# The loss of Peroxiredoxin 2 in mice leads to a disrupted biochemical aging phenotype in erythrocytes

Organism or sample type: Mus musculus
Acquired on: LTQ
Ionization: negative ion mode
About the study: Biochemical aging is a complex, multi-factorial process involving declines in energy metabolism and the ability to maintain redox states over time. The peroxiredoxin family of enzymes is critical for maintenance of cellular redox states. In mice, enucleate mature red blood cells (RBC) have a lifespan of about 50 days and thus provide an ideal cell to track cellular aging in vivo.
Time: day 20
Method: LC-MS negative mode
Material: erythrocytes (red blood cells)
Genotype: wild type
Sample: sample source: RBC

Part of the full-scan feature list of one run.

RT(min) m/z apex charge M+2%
6.34 532.5 1.6e3 - -
6.34 891.7 1.5e3 - -
6.34 788.0 1.4e3 - -
6.35 250.7 9.0e3 - -
6.35 180.1 7.6e3 - -
6.35 301.2 7.4e3 - -
6.35 315.5 5.6e3 - -
6.35 324.9 4.7e3 - -
6.35 429.4 3.4e3 - -
6.35 336.4 3.2e3 - -
6.35 414.1 2.8e3 - -
6.35 617.5 2.7e3 - -
6.35 450.9 2.5e3 - -
6.35 408.7 2.3e3 - -
6.35 517.4 2.3e3 - -
6.35 504.5 2.0e3 - -
6.35 374.7 1.7e3 - -
6.35 520.6 1.5e3 - -
6.35 178.2 1.0e4 - -
6.35 356.1 5.0e3 - -
6.35 418.4 4.5e3 - -
6.35 460.7 4.3e3 - -
6.35 482.5 3.3e3 - -
6.35 420.5 3.3e3 1 -
6.35 354.9 3.2e3 - -
6.35 432.9 2.7e3 - -
6.35 321.4 2.7e3 - -
6.35 262.4 2.2e3 - -
6.35 276.1 2.0e3 - -
6.35 349.8 2.0e3 - -
6.35 679.7 1.9e3 - -
6.35 477.9 1.9e3 - -
6.35 354.1 1.5e3 - -
6.36 258.8 7.9e3 - -
6.36 378.4 4.9e3 - -
6.36 415.5 3.2e3 - -
6.36 533.5 2.8e3 - -
6.36 468.8 2.6e3 - -
6.36 448.1 2.2e3 - -
6.36 694.6 2.0e3 - -
6.36 467.3 2.0e3 - -
6.36 351.0 1.6e3 - -
6.37 400.2 3.3e3 - -
6.37 327.3 3.2e3 - -
6.37 345.9 2.6e3 - -
6.37 472.8 2.5e3 - -
6.37 634.3 1.9e3 - -
6.37 478.4 1.7e3 - -
6.37 544.6 1.6e3 - -
6.37 471.7 1.5e3 - -
6.37 273.0 4.9e3 - -
6.37 399.1 4.2e3 - -
6.37 405.5 2.8e3 - -
6.37 307.3 2.2e3 - -
6.37 289.1 1.5e3 - -
6.37 528.3 1.5e3 - -
6.37 665.3 1.3e3 - -
6.38 401.0 5.6e3 - -
6.38 261.1 3.0e3 - -
6.38 518.6 2.2e3 - -
6.38 896.3 1.5e3 - -
6.38 564.4 1.5e3 - -
6.38 785.5 1.4e3 - -
6.38 670.7 1.4e3 - -
6.38 587.1 1.3e3 - -
6.39 246.5 3.8e3 - -
6.39 379.3 3.2e3 - -
6.39 384.8 2.8e3 - -
6.39 499.3 2.4e3 - -
6.39 564.9 2.2e3 - -
6.39 510.1 2.1e3 - -
6.39 456.7 2.0e3 - -
6.39 388.5 1.8e3 - -
6.39 427.9 1.7e3 - -
6.39 349.4 1.6e3 - -
6.39 915.2 1.6e3 - -
6.39 535.3 1.5e3 - -
6.39 337.4 1.4e3 - -
6.40 324.5 2.7e3 - -
6.40 424.7 2.4e3 - -
6.40 394.5 2.4e3 - -
6.40 304.4 2.3e3 - -
6.40 425.7 2.0e3 - -
6.40 397.7 1.8e3 - -
6.40 421.7 1.8e3 - -
6.40 484.1 1.8e3 - -
6.40 387.8 1.7e3 - -
6.40 412.4 1.6e3 - -
6.40 422.6 1.6e3 - -
6.40 410.3 1.4e3 - -
6.40 106.3 1.2e4 - -
6.40 399.9 2.6e3 - -
6.40 469.6 1.9e3 - -
6.40 347.0 1.8e3 - -
6.40 306.1 1.6e3 - -
6.40 430.5 1.5e3 - -
6.40 656.0 1.4e3 - -
6.40 538.0 1.4e3 - -
6.40 625.5 1.4e3 - -
6.41 250.3 4.0e3 - -
6.41 274.2 3.3e3 - -
6.41 419.3 2.4e3 - -
6.41 258.2 2.4e3 - -
6.41 744.3 2.1e3 - -
6.41 807.9 2.0e3 - -
6.41 404.2 1.7e3 - -
6.41 382.4 1.6e3 - -
6.41 516.6 1.5e3 - -
6.42 330.6 4.8e3 - -
6.42 363.1 4.2e3 - -
6.42 310.4 2.2e3 - -
6.42 508.5 2.0e3 - -
6.42 431.0 1.9e3 - -
6.43 328.3 3.6e3 - -
6.43 325.3 3.0e3 - -
6.43 354.5 2.3e3 - -
6.43 322.9 2.1e3 - -
6.43 502.0 2.1e3 - -
6.43 461.2 1.7e3 - -
6.43 376.2 1.6e3 - -
6.43 452.4 1.4e3 - -
6.43 111.2 5.5e3 - -
6.43 302.4 4.0e3 - -
6.43 325.8 2.6e3 - -
6.43 371.8 2.4e3 - -
6.43 500.5 1.9e3 - -
6.43 396.9 1.8e3 - -
6.43 523.7 1.4e3 - -
6.43 463.1 1.3e3 - -
6.44 259.0 6.3e3 - -
6.44 416.5 2.5e3 - -
6.44 273.2 2.3e3 - -
6.44 504.9 1.9e3 - -
6.44 488.4 1.9e3 - -
6.44 389.0 1.9e3 - -
6.44 331.8 1.8e3 - -
6.44 450.3 1.7e3 - -
6.44 478.6 1.6e3 - -
6.44 510.0 1.5e3 - -
6.44 464.9 1.4e3 - -
6.44 492.8 1.3e3 - -
6.45 372.7 5.9e3 - -
6.45 326.6 2.7e3 - -
6.45 247.0 2.5e3 - -
6.45 355.2 2.0e3 - -
6.45 376.8 1.9e3 - -
6.45 476.3 1.8e3 - -
6.45 492.0 1.5e3 - -
6.45 595.7 1.4e3 - -
6.45 474.6 1.4e3 - -
6.46 251.1 3.9e3 - -
6.46 246.1 3.1e3 - -
6.46 292.5 2.1e3 - -
6.46 345.0 1.8e3 - -
6.46 353.7 1.4e3 - -
6.46 366.3 2.5e3 - -
6.46 272.3 2.4e3 - -
6.46 501.6 1.9e3 - -
6.46 456.3 1.8e3 - -
6.46 390.3 1.7e3 - -
6.46 350.1 1.6e3 - -
6.46 490.9 1.4e3 - -
6.46 275.3 1.4e3 - -
6.47 314.4 2.4e3 - -
6.47 400.1 2.0e3 - -
6.47 498.6 1.5e3 - -
6.47 537.0 1.4e3 - -
6.47 305.5 1.3e3 - -
6.48 351.3 3.4e3 - -
6.48 440.8 2.3e3 - -
6.48 414.4 1.4e3 - -
6.48 486.1 2.0e3 - -
6.48 379.4 1.9e3 - -
6.48 461.6 1.5e3 - -
6.49 412.5 1.8e3 - -
6.49 532.5 1.5e3 - -
6.50 287.6 2.3e3 - -
6.50 275.0 1.9e3 - -
6.50 490.3 1.9e3 - -
6.50 405.7 1.6e3 - -
6.50 368.6 1.6e3 - -
6.50 542.6 1.3e3 - -
6.51 412.9 1.9e3 - -
6.51 404.5 1.4e3 - -
6.51 352.1 1.3e3 - -
6.51 413.7 1.3e3 - -
6.51 563.3 1.3e3 - -
6.51 293.1 3.4e3 - -
6.51 303.2 2.6e3 - -
6.51 417.9 2.3e3 - -
6.51 372.2 2.3e3 - -
6.51 394.6 2.1e3 - -
6.51 518.7 1.9e3 - -
6.51 540.5 1.7e3 - -
6.51 888.6 1.7e3 - -
6.51 504.5 1.6e3 - -
6.51 559.5 1.5e3 - -
6.52 280.5 2.3e3 - -
6.52 378.5 2.1e3 - -
6.52 398.7 1.7e3 - -
6.53 374.1 2.0e3 - -
6.53 403.4 2.0e3 - -
6.53 575.4 1.6e3 - -
6.54 262.4 1.7e3 - -
6.54 314.0 1.7e3 - -
6.54 356.2 1.6e3 - -
6.54 446.0 1.5e3 - -
6.54 648.6 1.5e3 - -
6.55 363.5 3.4e3 - -
6.55 315.0 2.1e3 - -
6.55 532.9 1.6e3 - -
6.56 315.4 1.9e3 - -
6.56 460.6 1.8e3 - -
6.56 614.6 1.6e3 - -
6.56 500.2 1.5e3 - -
6.56 382.2 1.5e3 - -
6.57 329.3 3.6e3 - -
6.57 326.7 1.7e3 - -
6.57 371.8 1.4e3 - -
6.58 240.4 1.7e3 - -
6.59 341.2 1.8e3 - -
6.59 370.7 1.7e3 - -
6.59 288.3 1.6e3 - -
6.59 106.4 1.5e4 - -
6.59 524.1 1.9e3 - -
6.59 415.2 1.5e3 - -
6.60 329.8 1.7e3 - -
6.60 360.8 1.6e3 - -
6.60 440.7 1.4e3 - -
6.61 330.7 2.2e3 - -
6.61 362.3 2.2e3 - -
6.61 315.8 2.1e3 - -
6.61 314.0 1.4e3 - -
6.61 610.7 1.3e3 - -
6.62 309.2 2.1e3 - -
6.62 432.7 1.4e3 - -
6.62 333.1 1.6e3 - -
6.62 313.3 1.5e3 - -
6.63 324.9 1.6e3 - -
6.65 327.5 1.4e3 - -
6.65 228.3 4.8e3 - -
6.65 363.0 2.3e3 - -
6.65 373.7 1.6e3 - -
6.67 327.2 1.5e3 - -
6.67 353.3 1.3e3 - -
6.68 498.0 1.6e3 - -
6.68 298.3 1.4e3 - -
6.69 328.7 2.5e3 - -
6.69 354.9 1.5e3 - -
6.69 412.9 1.5e3 - -
6.69 376.2 1.3e3 - -
6.69 363.3 3.4e3 - -
6.69 350.5 2.4e3 - -
6.69 295.4 1.7e3 - -
6.70 266.3 1.6e3 - -
6.70 332.8 1.6e3 - -
6.70 312.8 1.3e3 - -
6.71 228.2 3.6e3 - -
6.72 156.3 2.5e3 - -
6.72 251.1 2.3e3 - -
6.72 330.4 1.4e3 - -
6.74 351.2 2.8e3 1 -
6.77 287.2 1.8e3 - -
6.77 326.8 1.5e3 - -
6.78 106.3 1.4e4 - -
6.78 374.8 1.4e3 - -
6.80 268.4 1.5e3 - -
6.81 288.0 1.5e3 - -
6.83 216.6 2.4e3 - -
6.83 330.7 2.0e3 - -
6.83 286.6 2.4e3 - -
6.84 316.7 4.5e3 - -
6.86 218.2 1.9e3 - -
6.87 363.4 3.2e3 - -
6.87 265.2 1.5e3 - -
6.87 348.6 1.6e3 - -
6.88 314.5 1.7e3 - -
6.90 350.3 1.7e3 - -
6.90 244.3 1.9e3 - -
6.93 351.2 2.4e3 - -
6.93 250.5 1.8e3 - -
6.94 287.3 1.9e3 - -
6.96 268.3 1.3e3 - -
6.96 434.4 1.3e3 - -
6.97 294.8 1.5e3 - -
7.00 216.2 1.5e3 - -
7.01 379.3 1.5e3 - -
7.05 330.3 1.4e3 - -
7.06 372.2 1.6e3 - -
7.06 278.4 1.5e3 - -
7.12 270.5 1.7e3 - -
7.17 330.4 1.5e3 - -
7.19 228.3 2.9e3 - -
7.19 237.1 1.4e3 - -
7.19 240.5 1.4e3 - -
7.28 156.3 3.2e3 - -
7.32 316.7 2.6e3 - -
7.38 272.8 1.5e3 - -
7.38 350.5 1.6e3 - -
7.45 258.7 1.9e3 - -
